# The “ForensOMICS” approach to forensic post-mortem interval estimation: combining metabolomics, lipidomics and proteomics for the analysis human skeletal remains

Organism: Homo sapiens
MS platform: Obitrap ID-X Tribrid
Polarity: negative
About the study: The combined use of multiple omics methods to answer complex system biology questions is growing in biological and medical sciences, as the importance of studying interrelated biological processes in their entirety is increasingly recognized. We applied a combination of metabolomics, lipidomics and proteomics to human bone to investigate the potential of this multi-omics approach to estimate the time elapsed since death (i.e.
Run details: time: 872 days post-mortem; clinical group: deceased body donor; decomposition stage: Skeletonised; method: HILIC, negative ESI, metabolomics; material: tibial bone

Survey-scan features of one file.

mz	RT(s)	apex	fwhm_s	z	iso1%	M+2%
623.407	280	4.5e4	6	-	-	-
625.517	280	1.6e5	6	1	26	-
738.496	280	6.5e4	7	-	-	-
722.501	281	9.6e4	5	1	52	18
598.496	281	8.1e4	6	1	40	-
630.506	281	7.4e4	6	1	53	-
526.420	281	5.3e4	6	1	31	-
676.511	282	4.4e4	7	1	51	-
669.507	283	4.4e4	10	-	-	-
506.456	283	3.9e4	9	-	-	-
445.305	283	3.9e4	6	-	-	-
871.651	284	1.1e5	13	1	62	-
602.485	285	9.5e4	23	-	-	-
705.516	285	4.9e4	6	1	52	-
763.561	286	9.6e4	9	1	47	-
714.460	287	9.1e4	40	-	-	-
612.474	287	3.9e4	11	-	-	-
639.493	287	5.5e4	20	-	-	-
565.481	288	2.0e5	8	1	34	8
597.410	288	1.0e5	6	1	39	-
614.399	288	8.9e4	6	-	-	-
550.453	288	6.0e4	7	-	-	-
623.485	288	5.5e4	17	1	43	-
711.387	288	5.2e4	6	1	48	-
461.304	288	4.8e4	6	1	31	-
859.656	288	4.6e4	9	-	-	-
529.424	288	4.2e4	20	-	-	-
587.381	288	4.0e4	6	-	-	-
708.576	290	6.7e4	10	1	59	-
822.553	290	7.7e4	7	1	46	23
907.736	290	7.3e4	6	1	64	-
725.566	290	6.3e4	9	1	55	-
638.462	290	5.7e4	7	1	40	-
711.441	291	5.7e4	7	1	48	-
1021.826	291	4.9e4	6	1	76	-
698.546	291	3.8e4	8	-	-	-
643.453	291	1.4e5	6	1	40	-
611.442	291	6.5e4	6	1	45	-
760.516	291	5.6e4	6	-	-	-
694.562	291	5.5e4	29	-	-	-
874.602	292	4.5e4	7	1	62	-
556.443	294	6.8e4	17	-	-	-
674.510	295	9.5e4	7	1	42	19
711.550	296	6.0e4	12	-	-	-
629.512	297	5.7e4	17	1	65	-
458.877	298	5.0e4	41	-	-	-
603.497	300	1.9e5	33	1	49	-
869.635	300	4.3e4	6	-	-	-
555.439	301	1.7e5	16	-	-	-
653.508	301	1.1e5	7	1	54	20
412.121	301	6.5e4	49	-	-	-
361.124	301	4.8e4	40	-	-	-
554.485	303	1.2e5	6	1	23	-
635.523	303	1.1e5	10	1	44	11
479.408	303	1.0e5	7	1	32	-
626.534	304	6.0e4	7	-	-	-
616.505	304	4.6e4	6	1	46	49
549.450	305	1.7e5	13	1	43	-
643.525	305	5.5e4	6	1	58	-
567.399	305	4.8e4	8	1	42	-
642.492	306	1.1e5	6	1	37	-
783.459	306	1.1e5	7	1	41	16
851.445	306	6.3e4	7	-	-	-
677.468	306	4.4e4	6	-	-	-
777.441	306	4.0e4	6	1	51	-
715.472	306	1.9e5	6	1	43	13
638.461	306	6.9e4	8	1	41	-
615.273	306	4.0e4	5	-	-	-
625.502	306	3.9e4	11	-	-	-
540.380	306	3.9e4	6	1	33	33
615.473	307	1.6e5	6	1	37	32
1160.000	307	7.4e4	3	1	69	22
709.455	307	4.8e4	7	1	32	-
637.456	307	4.6e4	7	-	-	-
648.488	308	2.0e5	7	1	20	-
550.409	308	1.3e5	6	1	30	-
505.424	308	1.2e5	15	-	-	-
911.770	308	1.1e5	6	1	58	28
907.737	308	1.0e5	13	1	61	-
611.442	308	6.8e4	17	-	-	-
878.633	308	6.4e4	6	1	54	-
739.479	308	6.2e4	8	1	48	-
693.489	308	6.2e4	6	1	36	-
874.602	308	6.0e4	15	1	60	-
1026.858	308	5.7e4	5	1	49	-
1021.825	308	5.7e4	14	-	-	-
764.547	308	5.5e4	6	-	-	-
1025.855	308	5.3e4	6	-	-	-
1155.969	308	4.9e4	5	1	92	54
699.448	308	4.6e4	8	1	54	-
643.453	308	1.5e5	17	1	53	-
598.283	308	4.3e4	5	1	36	59
760.516	311	5.8e4	13	1	46	-
711.440	312	8.3e4	15	1	49	-
867.183	312	5.8e4	6	1	83	103
877.212	312	2.9e5	6	1	82	69
889.661	312	1.6e5	7	1	50	21
781.568	312	5.3e4	8	-	-	-
894.202	313	9.6e4	6	1	65	62
1022.828	313	4.1e4	14	1	52	-
871.651	313	5.9e4	7	1	65	-
520.849	314	4.0e4	9	-	-	-
566.477	314	5.7e4	7	1	32	-
506.428	314	4.2e4	28	-	-	-
623.481	316	4.8e4	17	1	48	-
598.409	316	4.2e4	7	1	50	-
878.580	317	6.1e4	7	1	60	-
845.635	317	8.5e4	7	1	54	-
547.435	318	5.0e4	19	-	-	-
787.519	320	1.6e5	7	1	50	-
855.506	320	6.7e4	7	1	63	-
923.493	320	4.0e4	6	1	64	-
708.576	321	1.2e5	10	1	43	-
698.547	321	7.0e4	13	1	52	51
822.552	321	6.1e4	16	1	62	-
459.325	321	5.4e4	7	-	-	-
546.487	321	4.7e4	7	-	-	-
622.409	321	3.8e4	6	-	-	-
605.512	321	1.5e5	36	1	42	-
764.547	321	7.6e4	7	-	-	-
919.432	321	5.0e4	6	1	34	-
783.459	322	1.4e5	6	1	41	-
725.566	322	8.7e4	14	1	57	18
878.633	322	6.1e4	6	1	76	-
664.475	322	5.6e4	5	1	41	-
705.443	322	4.7e4	6	-	-	-
1032.716	322	4.6e4	6	-	-	-
715.472	322	2.4e5	7	1	48	15
615.473	322	2.1e5	6	1	45	45
365.341	322	1.5e5	6	1	30	-
642.493	322	1.4e5	6	1	40	12
911.770	322	1.3e5	5	1	64	-
1160.001	322	8.8e4	5	1	81	-
851.445	322	7.8e4	7	1	49	-
693.489	322	6.7e4	6	-	-	-
1025.856	322	6.4e4	6	1	73	37
699.449	322	4.9e4	6	1	59	-
709.454	322	4.8e4	7	1	41	-
697.614	322	4.7e4	5	1	57	-
811.700	322	4.4e4	6	-	-	-
635.523	323	1.2e5	6	1	43	-
739.479	323	8.0e4	6	1	49	-
941.653	323	4.7e4	7	-	-	-
677.468	323	4.4e4	6	-	-	-
765.551	323	3.8e4	7	-	-	-
625.502	323	7.4e4	7	1	51	-
637.456	323	5.9e4	7	-	-	-
439.250	323	4.5e4	7	-	-	-
777.442	323	4.3e4	6	1	44	-
671.599	323	4.2e4	5	-	-	-
1189.751	326	5.1e4	6	1	73	-
881.521	328	4.2e4	7	-	-	-
1191.764	329	5.2e4	8	1	92	31
813.534	329	1.1e5	6	1	55	-
581.455	330	5.4e4	17	-	-	-
446.375	332	1.2e5	7	1	29	-
581.415	332	1.2e5	8	1	33	11
554.396	332	9.7e4	8	1	36	32
678.401	333	4.5e4	9	1	56	-
599.427	333	4.2e4	14	-	-	-
863.712	334	5.9e4	8	1	65	28
667.415	334	4.1e4	6	1	60	-
977.799	334	4.0e4	6	1	84	-
605.334	334	3.9e4	17	-	-	-
871.650	335	5.5e4	7	1	57	-
577.445	336	1.2e5	14	1	36	-
677.521	336	6.9e4	6	1	38	-
573.450	337	1.2e5	21	1	45	-
554.441	337	4.5e4	6	-	-	-
520.908	338	1.2e5	136	-	-	-
481.424	339	7.0e4	8	1	35	-
599.466	339	4.1e4	9	1	43	-
543.436	341	1.6e5	6	1	33	-
516.417	341	1.6e5	5	1	40	28
652.550	341	3.8e4	7	1	43	-
526.446	341	2.6e5	6	1	35	8
640.423	341	8.9e4	6	1	57	19
594.434	341	4.5e4	9	-	-	-
772.374	342	1.0e5	86	-	-	-
730.500	342	8.2e4	5	1	38	-
603.497	342	8.2e4	7	1	48	-
629.512	342	4.1e4	13	1	49	-
564.534	344	5.6e4	4	-	-	-
553.445	344	5.5e4	6	-	-	-
722.591	344	4.3e4	6	-	-	-
507.440	345	2.9e5	6	1	30	7
721.547	345	2.0e5	6	1	46	13
700.526	345	5.0e4	6	-	-	-
800.541	346	2.3e5	6	-	-	-
625.443	346	1.4e5	16	-	-	-
889.723	346	1.4e5	13	1	63	-
733.500	346	9.0e4	6	1	37	-
1003.814	346	8.5e4	8	1	89	50
593.432	346	7.3e4	7	-	-	-
725.606	346	7.2e4	43	1	59	-
742.505	346	6.9e4	6	1	49	27
856.591	346	6.2e4	8	1	56	-
961.767	346	5.4e4	6	-	-	-
962.770	346	5.4e4	3	1	31	-
409.309	347	1.0e5	6	1	31	-
693.430	347	9.3e4	8	-	-	-
552.461	348	2.1e5	11	-	-	-
680.580	348	5.2e4	8	1	44	-
620.450	348	4.0e4	19	-	-	-
569.451	348	1.4e5	13	-	-	-
590.549	349	4.4e4	6	1	49	-
607.528	350	8.2e4	8	1	44	-
588.895	351	8.2e4	109	-	-	-
693.485	351	4.0e4	6	1	55	-
542.432	351	1.1e5	11	-	-	-
553.465	351	7.2e4	10	1	22	-
666.438	351	6.7e4	10	-	-	-
570.454	351	5.4e4	11	-	-	-
596.498	351	4.7e4	6	1	50	-
765.574	353	5.9e4	8	1	42	-
723.587	354	5.4e4	7	-	-	-
626.446	354	5.0e4	17	-	-	-
706.596	354	1.0e5	6	1	53	-
696.567	355	7.0e4	6	1	65	32
801.535	355	1.8e5	6	1	40	11
534.487	355	1.2e5	7	1	39	-
644.444	356	1.0e5	5	1	31	-
869.521	356	8.5e4	6	1	47	-
560.502	356	5.9e4	7	1	34	-
888.698	356	5.6e4	36	-	-	-
937.508	356	4.1e4	6	1	42	-
660.431	357	7.9e4	5	1	46	-
633.411	357	4.8e4	5	1	43	-
568.450	357	7.9e4	15	-	-	-
643.440	358	2.9e5	6	-	-	-
578.478	358	1.2e5	12	-	-	-
595.467	358	7.4e4	11	1	38	-
517.298	358	6.5e4	62	-	-	-
757.417	358	5.7e4	5	1	46	-
692.454	358	4.4e4	10	-	-	-
712.489	358	7.0e4	5	1	39	-
593.513	358	5.1e4	6	1	35	-
549.450	358	4.1e4	15	-	-	-
894.544	359	6.9e4	5	-	-	-
671.463	360	4.0e4	9	-	-	-
747.562	361	4.2e4	8	1	56	-
577.481	361	8.3e4	6	-	-	-
603.497	362	9.6e4	13	-	-	-
764.575	362	4.7e4	29	-	-	-
607.528	362	1.2e5	6	1	43	9
578.440	362	8.3e4	9	1	28	-
590.270	363	5.1e4	6	1	44	98
656.883	363	4.3e4	24	-	-	-
617.289	364	8.7e4	6	1	33	74
600.299	364	8.6e4	6	1	54	69
611.465	364	7.6e4	6	1	37	-
442.892	364	6.7e4	62	-	-	-
714.276	364	6.5e4	6	1	41	55
374.905	364	5.2e4	62	-	-	-
719.502	364	4.5e4	7	1	64	53
759.565	364	4.2e4	9	-	-	-
622.513	364	5.5e4	6	1	41	-
722.591	366	9.8e4	8	-	-	-
507.440	366	9.7e4	11	-	-	-
831.546	366	8.0e4	7	1	43	20
739.582	366	7.6e4	8	1	60	-
712.562	366	7.4e4	9	1	59	37
747.515	366	5.5e4	6	-	-	-
588.474	366	1.3e5	8	-	-	-
601.443	366	6.3e4	7	-	-	-
598.503	367	2.0e5	8	1	44	10
579.460	367	1.7e5	7	1	41	-
615.493	367	1.0e5	7	-	-	-
865.728	367	6.3e4	7	1	61	27
669.430	367	4.9e4	7	1	36	-
1068.665	368	1.2e5	6	1	72	24
730.327	368	5.9e4	33	-	-	-
656.524	368	5.6e4	6	1	44	-
384.933	368	1.7e5	146	-	-	-
922.607	368	1.5e5	6	1	50	15
514.891	369	1.2e5	62	-	-	-
589.477	369	7.1e4	6	-	-	-
552.461	369	6.2e4	7	-	-	-
616.496	369	5.5e4	7	-	-	-
466.301	369	8.4e4	125	-	-	-
738.505	370	1.1e5	6	1	43	-
968.220	370	8.9e4	5	1	84	67
943.200	370	7.3e4	5	1	52	32
941.201	370	5.1e4	6	1	90	-
604.493	371	2.0e5	6	1	39	8
559.344	371	1.9e5	62	-	-	-
726.384	371	7.5e4	48	-	-	-
621.482	371	1.4e5	6	1	33	15
594.464	371	1.3e5	5	-	-	-
582.878	371	8.3e4	62	-	-	-
545.455	371	6.6e4	18	1	34	-
718.469	371	5.7e4	5	1	61	23
452.921	372	1.6e5	139	-	-	-
596.461	373	4.2e4	6	1	48	-
540.461	374	1.1e5	6	1	32	-
648.530	374	5.6e4	6	1	40	-
578.866	374	4.3e4	61	-	-	-
820.573	374	4.1e4	11	1	80	-
706.596	375	1.9e5	12	-	-	-
696.567	375	1.2e5	12	1	56	37
650.865	375	5.4e4	28	-	-	-
576.861	375	4.6e4	31	-	-	-
530.432	375	7.6e4	5	1	43	26
581.512	375	6.9e4	7	1	51	-
631.539	375	5.6e4	7	-	-	-
745.521	375	4.7e4	11	1	57	-
607.528	376	1.3e5	6	1	49	9
723.587	376	1.1e5	11	1	44	-
510.879	376	5.7e4	64	-	-	-
684.337	376	4.7e4	47	-	-	-
870.687	376	4.0e4	36	-	-	-
446.904	377	1.3e5	66	-	-	-
707.600	378	9.3e4	11	1	28	-
603.497	378	6.9e4	17	-	-	-
650.367	378	4.8e4	21	-	-	-
627.458	378	2.0e5	8	1	46	-
1005.830	378	1.2e5	7	1	76	-
963.783	378	7.9e4	7	-	-	-
773.375	378	7.0e4	55	-	-	-
891.742	379	1.8e5	7	1	58	25
695.445	379	1.3e5	8	1	43	10
595.447	379	8.7e4	6	1	49	35
858.607	379	8.0e4	7	1	48	-
482.331	379	7.2e4	77	-	-	-
521.455	379	6.5e4	8	1	40	-
607.483	379	5.0e4	6	-	-	-
735.562	379	4.9e4	6	1	57	-
689.429	379	4.8e4	8	1	38	-
694.596	379	4.2e4	6	1	70	-
656.524	381	5.0e4	6	1	56	-
606.322	381	5.5e4	36	-	-	-
731.329	381	4.2e4	13	-	-	-
601.443	383	6.0e4	11	1	44	-
378.916	384	1.6e5	67	-	-	-
896.583	384	1.1e5	5	1	54	44
873.666	384	9.0e4	6	1	57	19
566.477	384	7.6e4	7	1	43	-
594.464	384	4.5e4	6	-	-	-
556.448	384	4.3e4	6	-	-	-
974.599	384	2.8e5	5	1	60	20
1042.586	384	1.0e5	4	1	53	-
483.326	384	8.8e4	54	-	-	-
860.606	384	6.3e4	6	1	50	-
1110.573	384	4.6e4	4	1	62	-
727.387	384	4.5e4	32	-	-	-
964.570	384	3.9e4	3	-	-	-
979.815	385	7.6e4	5	1	80	42
865.728	385	7.3e4	11	1	67	31
869.684	385	7.2e4	25	-	-	-
669.430	385	4.4e4	9	-	-	-
937.768	385	4.0e4	11	1	70	-
579.461	385	2.3e5	12	1	39	8
596.487	385	7.6e4	6	1	38	-
890.497	386	3.9e4	9	-	-	-
657.555	388	9.5e4	5	1	59	-
586.503	388	4.2e4	5	1	41	-
806.524	388	1.1e5	7	-	-	-
807.521	388	9.0e4	7	1	44	-
874.512	388	5.2e4	8	-	-	-
831.524	388	5.1e4	6	-	-	-
1174.760	389	2.9e5	6	-	-	-
764.553	389	2.0e5	6	1	34	-
885.543	389	1.4e5	7	1	18	-
867.515	389	1.2e5	8	-	-	-
660.399	389	1.1e5	55	-	-	-
741.817	389	1.1e5	7	-	-	-
704.581	389	1.1e5	6	1	40	-
753.376	389	1.0e5	7	-	-	-
765.572	389	7.8e4	8	1	48	-
511.174	389	7.3e4	17	-	-	-
600.373	389	7.2e4	21	1	41	-
742.810	389	5.5e4	7	-	-	-
439.352	389	5.5e4	13	1	38	-
754.390	389	5.2e4	6	-	-	-
692.581	389	4.4e4	6	1	47	-
733.438	389	4.0e4	17	-	-	-
861.542	389	7.0e4	6	1	69	30
832.538	390	1.1e5	7	1	33	-
583.212	390	4.5e4	13	-	-	-
1079.837	390	3.9e4	5	1	88	-
575.466	390	2.9e5	19	1	43	-
616.350	390	2.8e5	74	1	43	17
805.521	390	2.2e5	7	-	-	-
945.507	390	2.0e5	7	1	49	18
873.508	390	1.2e5	8	-	-	-
581.513	390	1.0e5	5	1	36	-
740.537	390	8.0e4	7	1	29	-
889.710	390	7.7e4	16	-	-	-
889.493	390	7.3e4	8	-	-	-
941.495	390	6.7e4	10	-	-	-
900.525	390	6.1e4	9	1	45	-
727.622	390	5.6e4	6	1	52	-
868.518	390	5.5e4	7	-	-	-
875.508	390	5.3e4	9	1	36	-
580.493	390	4.3e4	5	-	-	-
801.531	390	4.2e4	7	-	-	-
583.470	391	1.2e5	17	1	42	-
1013.494	391	9.8e4	8	1	55	23
1081.481	391	5.9e4	9	1	56	-
535.384	391	5.4e4	16	-	-	-
